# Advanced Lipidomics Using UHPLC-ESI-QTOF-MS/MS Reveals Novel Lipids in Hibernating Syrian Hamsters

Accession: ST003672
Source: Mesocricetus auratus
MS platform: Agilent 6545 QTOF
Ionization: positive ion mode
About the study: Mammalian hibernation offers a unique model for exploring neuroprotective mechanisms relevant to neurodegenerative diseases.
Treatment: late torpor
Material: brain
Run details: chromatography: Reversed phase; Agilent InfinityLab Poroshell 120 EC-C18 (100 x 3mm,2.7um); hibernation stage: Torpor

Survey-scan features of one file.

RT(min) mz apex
14.97 112.095 2.0e3
14.97 402.233 5.9e2
14.99 110.084 1.0e3
15.00 449.395 1.1e3
15.00 985.891 7.1e2
15.00 300.289 5.7e2
15.02 948.941 1.2e3
15.02 272.258 9.2e2
15.02 228.196 6.8e2
15.02 240.154 6.2e2
15.02 793.776 5.8e2
15.04 992.964 8.2e2
15.05 1024.895 7.1e2
15.05 120.984 6.7e2
15.05 136.112 6.0e2
15.07 521.336 7.2e2
15.09 361.223 6.4e2
15.09 116.107 6.2e2
15.09 297.987 6.0e2
15.09 183.185 5.9e2
15.09 697.652 5.7e2
15.10 365.105 7.9e2
15.12 466.370 6.9e2
15.12 498.401 6.7e2
15.12 506.960 6.0e2
15.14 1023.891 1.1e3
15.14 221.117 7.7e2
15.14 971.877 7.2e2
15.14 351.194 6.2e2
15.15 445.381 1.2e3
15.15 172.133 6.0e2
15.15 184.134 5.9e2
15.17 945.859 4.5e3
15.17 403.361 2.4e3
15.17 361.365 6.2e2
15.19 128.126 1.5e3
15.19 899.746 7.0e2
15.19 925.764 6.7e2
15.19 117.147 6.5e2
15.19 270.315 5.6e2
15.20 883.771 9.1e2
15.20 909.788 8.1e2
15.22 919.843 5.0e3
15.22 256.998 1.8e3
15.22 878.816 1.7e3
15.22 904.833 1.3e3
15.22 947.867 1.3e3
15.22 192.138 7.3e2
15.24 873.730 2.8e3
15.24 171.157 2.1e3
15.24 578.987 1.3e3
15.24 144.102 6.9e2
15.24 393.297 5.9e2
15.24 228.196 5.8e2
15.24 549.972 5.8e2
15.24 436.385 5.7e2
15.25 857.757 3.0e3
15.25 138.092 8.8e2
15.25 329.019 7.9e2
15.25 392.355 6.2e2
15.27 131.006 1.9e3
15.27 190.126 8.7e2
15.27 427.388 7.7e2
15.29 184.170 4.0e3
15.29 457.289 5.7e2
15.30 644.995 1.3e3
15.30 140.143 1.1e3
15.32 215.983 6.4e2
15.32 383.028 6.3e2
15.34 241.040 3.0e3
15.34 430.292 6.6e2
15.35 379.281 7.2e2
15.35 494.566 5.9e2
15.37 213.197 6.7e2
15.37 703.537 6.0e2
15.39 962.957 8.5e2
15.39 168.150 7.0e2
15.40 457.411 7.6e2
15.40 170.999 6.1e2
15.40 586.460 5.7e2
15.42 401.348 1.2e3
15.42 699.595 6.5e2
15.44 498.400 6.1e2
15.44 454.372 5.6e2
15.45 480.989 1.3e3
15.45 962.923 6.2e2
15.45 585.445 5.9e2
15.45 481.401 5.8e2
15.47 295.012 2.5e3
15.47 182.165 1.4e3
15.47 790.587 7.5e2
15.47 550.987 6.5e2
15.47 496.984 6.0e2
15.47 214.011 5.8e2
15.49 153.139 5.1e3
15.49 344.228 3.0e3
15.49 409.003 7.2e2
15.49 1037.906 7.1e2
15.50 240.153 6.5e2
15.50 604.957 6.4e2
15.50 838.769 6.1e2
15.52 279.159 6.8e2
15.54 465.332 7.2e2
15.54 136.112 5.8e2
15.55 432.280 3.0e3
15.55 395.356 1.1e3
15.55 393.300 6.0e2
15.59 907.843 2.9e3
15.59 267.017 1.1e3
15.59 933.859 9.2e2
15.59 871.772 6.0e2
15.59 689.522 5.8e2
15.60 866.813 1.2e3
15.60 372.322 9.3e2
15.62 270.000 7.7e2
15.64 199.187 1.0e3
15.64 453.166 6.3e2
15.64 522.954 5.8e2
15.65 283.012 7.1e2
15.65 737.542 6.6e2
15.65 227.214 6.2e2
15.65 506.960 5.6e2
15.65 959.877 5.5e2
15.67 355.033 6.6e2
15.67 358.367 5.8e2
15.67 101.060 5.5e2
15.69 784.980 9.9e2
15.69 477.368 8.1e2
15.69 549.971 5.8e2
15.70 613.476 6.1e2
15.70 392.355 5.6e2
15.72 297.987 7.1e2
15.72 157.975 5.6e2
15.75 436.999 1.8e3
15.75 976.973 9.3e2
15.75 493.420 8.3e2
15.75 1051.922 6.8e2
15.77 325.227 1.0e3
15.77 484.385 6.6e2
15.77 284.180 6.4e2
15.77 494.566 5.5e2
15.79 132.139 7.6e2
15.79 444.308 6.8e2
15.79 258.279 5.7e2
15.80 273.184 6.2e2
15.82 393.297 7.1e2
15.82 457.411 6.9e2
15.82 142.159 6.7e2
15.82 246.951 6.3e2
15.84 128.125 1.2e3
15.84 165.138 6.9e2
15.84 224.212 5.9e2
15.85 477.311 8.1e2
15.87 172.097 8.1e2
15.87 609.593 7.1e2
15.87 270.315 7.0e2
15.87 177.014 6.7e2
15.89 667.645 5.6e2
15.90 351.195 5.9e2
15.90 528.437 5.6e2
15.92 374.327 7.8e2
15.92 850.988 6.5e2
15.92 521.336 6.0e2
15.92 525.015 5.9e2
15.94 112.112 3.9e3
15.94 906.849 1.2e3
15.94 338.255 8.1e2
15.94 542.427 5.7e2
15.94 298.962 5.6e2
15.95 947.875 3.3e3
15.95 974.894 7.1e2
15.95 617.007 5.6e2
15.97 465.388 8.5e2
15.97 168.149 5.8e2
15.97 361.365 5.7e2
15.99 242.007 1.2e3
15.99 911.803 5.9e2
15.99 108.081 5.7e2
15.99 392.357 5.6e2
16.00 901.762 3.3e3
16.00 885.788 3.0e3
16.00 810.971 7.1e2
16.00 973.892 7.1e2
16.02 326.378 4.2e3
16.02 443.345 9.9e2
16.02 477.030 7.1e2
16.02 797.016 6.4e2
16.02 122.097 5.9e2
16.02 809.734 5.6e2
16.04 391.351 1.8e3
16.04 379.281 7.8e2
16.04 167.964 6.0e2
16.05 465.030 8.1e2
16.05 333.300 6.9e2
16.05 355.033 5.6e2
16.07 400.345 1.1e3
16.07 443.012 6.2e2
16.09 144.102 5.6e2
16.14 558.433 6.4e2
16.15 216.959 1.3e3
16.15 120.984 5.8e2
16.17 128.126 1.3e3
16.17 759.652 6.0e2
16.17 273.185 5.8e2
16.19 256.977 9.4e2
16.19 101.060 7.0e2
16.19 705.015 6.8e2
16.19 457.289 5.9e2
16.19 372.345 5.6e2
16.20 565.966 6.7e2
16.22 296.295 8.8e2
16.22 381.340 6.4e2
16.24 519.002 8.5e2
16.25 187.031 7.6e2
16.27 117.147 7.9e2
16.27 157.975 5.6e2
16.27 351.194 5.5e2
16.29 765.577 8.0e2
16.29 484.385 6.0e2
16.29 150.127 5.9e2
16.30 935.875 2.1e3
16.32 702.971 6.1e2
16.32 484.410 6.1e2
16.32 192.138 5.8e2
16.34 591.023 1.1e3
16.34 894.845 9.0e2
16.34 224.212 6.3e2
16.34 809.733 5.7e2
16.35 371.228 6.0e2
16.37 464.994 1.9e3
16.37 716.551 8.1e2
16.37 549.972 7.4e2
16.37 800.974 6.2e2
16.37 108.081 6.1e2
16.37 465.332 5.8e2
16.39 571.430 5.8e2
16.39 284.179 5.5e2
16.40 157.170 2.5e3
16.42 961.892 8.1e2
16.42 116.107 7.8e2
16.42 676.984 7.0e2
16.42 599.461 6.7e2
16.42 119.089 6.3e2
16.42 496.983 6.1e2
16.44 419.275 1.0e3
16.44 192.138 6.2e2
16.45 485.440 6.8e2
16.45 246.952 6.3e2
16.47 269.035 2.8e3
16.47 838.769 5.7e2
16.49 732.546 9.5e2
16.49 103.956 8.6e2
16.49 439.146 5.7e2
16.50 355.368 1.0e3
16.50 673.026 7.0e2
16.50 214.982 5.6e2
16.52 244.955 1.2e3
16.52 312.363 1.1e3
16.52 528.410 5.6e2
16.54 151.122 7.0e2
16.55 824.517 5.7e2
16.57 450.341 8.5e2
16.57 309.228 8.1e2
16.57 415.273 7.0e2
16.57 351.195 6.6e2
16.59 227.217 6.4e2
16.59 101.060 6.2e2
16.59 187.032 5.9e2
16.59 733.549 5.8e2
16.59 457.288 5.6e2
16.60 444.308 6.8e2
16.60 987.906 5.8e2
16.62 185.169 1.0e3
16.62 358.367 6.9e2
16.64 110.084 7.5e2
16.65 377.330 1.5e3
16.65 377.014 9.7e2
16.65 645.497 8.9e2
16.65 337.180 6.6e2
16.67 493.025 1.0e3
16.67 534.996 8.2e2
16.67 737.540 5.8e2
16.69 283.012 6.4e2
16.69 484.384 6.0e2
16.70 128.126 1.4e3
16.72 167.154 1.9e3
16.72 405.368 1.3e3
16.72 138.092 6.1e2
16.72 109.101 5.8e2
16.74 354.996 7.7e2
16.75 581.561 7.6e2
16.75 571.429 6.8e2
16.75 558.438 6.7e2
16.75 320.294 6.0e2
16.77 607.018 1.0e3
16.79 332.331 4.5e3
16.79 251.185 7.5e2
16.79 157.975 7.0e2
16.80 742.993 7.3e2
16.80 760.579 5.6e2
16.82 169.134 9.6e2
16.82 144.102 6.5e2
16.84 169.170 1.4e3
16.84 454.374 6.4e2
16.84 703.538 5.8e2
16.85 542.426 6.2e2
16.85 258.279 5.9e2
16.87 975.906 9.2e2
16.87 108.081 5.6e2
16.89 705.015 5.8e2
16.90 271.973 1.1e3
16.90 227.218 5.9e2
16.92 913.818 3.6e3
16.92 929.793 3.4e3
16.92 440.358 6.1e2
16.92 893.827 5.8e2
16.94 367.033 7.9e2
16.94 154.141 7.1e2
16.94 737.542 6.2e2
16.94 430.292 5.9e2
16.95 465.388 9.2e2
16.95 465.332 6.5e2
16.97 110.084 9.1e2
16.97 297.986 7.6e2
16.97 522.954 7.4e2
16.97 384.363 5.9e2
16.97 484.410 5.7e2
16.99 306.306 5.7e2
16.99 214.982 5.5e2
17.00 227.001 8.7e2
17.00 617.007 5.7e2
17.02 159.000 1.4e3
17.02 120.984 6.3e2
17.04 393.008 9.1e2
17.04 866.983 6.4e2
17.04 119.090 6.3e2
17.05 503.007 9.1e2
17.05 976.908 6.4e2
17.07 131.162 1.3e3
17.07 270.967 6.9e2
17.09 142.158 6.6e2
17.09 172.133 5.6e2
17.09 372.345 5.6e2
17.10 318.279 7.4e2
17.12 1001.920 6.0e2
17.14 185.168 9.0e2
17.14 345.232 8.3e2
17.14 361.223 6.2e2
17.15 172.096 6.6e2
17.17 226.989 1.3e3
17.17 268.300 7.8e2
17.17 361.365 7.1e2
17.17 621.520 6.9e2
17.17 200.988 5.8e2
17.18 481.400 5.9e2
17.20 351.194 7.1e2
17.20 409.003 6.8e2
17.20 402.233 6.0e2
17.22 498.400 8.1e2
17.22 715.011 6.3e2
17.22 284.972 5.6e2
17.22 150.127 5.6e2
17.23 213.045 1.3e3
17.23 506.959 6.5e2
17.23 509.416 6.0e2
17.25 114.111 1.7e3
17.25 465.388 7.9e2
17.25 179.035 7.0e2
17.25 699.595 5.6e2
17.27 120.984 6.1e2
17.27 379.281 5.8e2
17.29 963.906 2.4e3
17.29 151.123 5.9e2
17.30 285.030 1.1e3
17.30 370.387 8.4e2
17.32 234.185 1.2e3
17.32 922.877 9.8e2
17.32 481.025 6.2e2
17.32 415.273 5.9e2
17.33 528.411 6.7e2
17.35 758.987 7.0e2
17.35 300.289 6.4e2
17.37 623.013 7.0e2
17.37 571.429 5.7e2
17.38 337.179 8.3e2
17.38 477.031 6.8e2
17.40 989.922 6.6e2
17.42 333.299 6.6e2
17.42 444.309 5.7e2
17.42 457.289 5.6e2
17.43 566.428 5.9e2
17.43 585.445 5.5e2
17.45 110.084 1.2e3
17.45 428.376 1.0e3
17.45 320.294 7.0e2
17.45 496.984 6.2e2
17.47 101.060 6.5e2
17.47 542.426 5.8e2
17.48 126.111 3.0e3
17.48 403.234 8.2e2
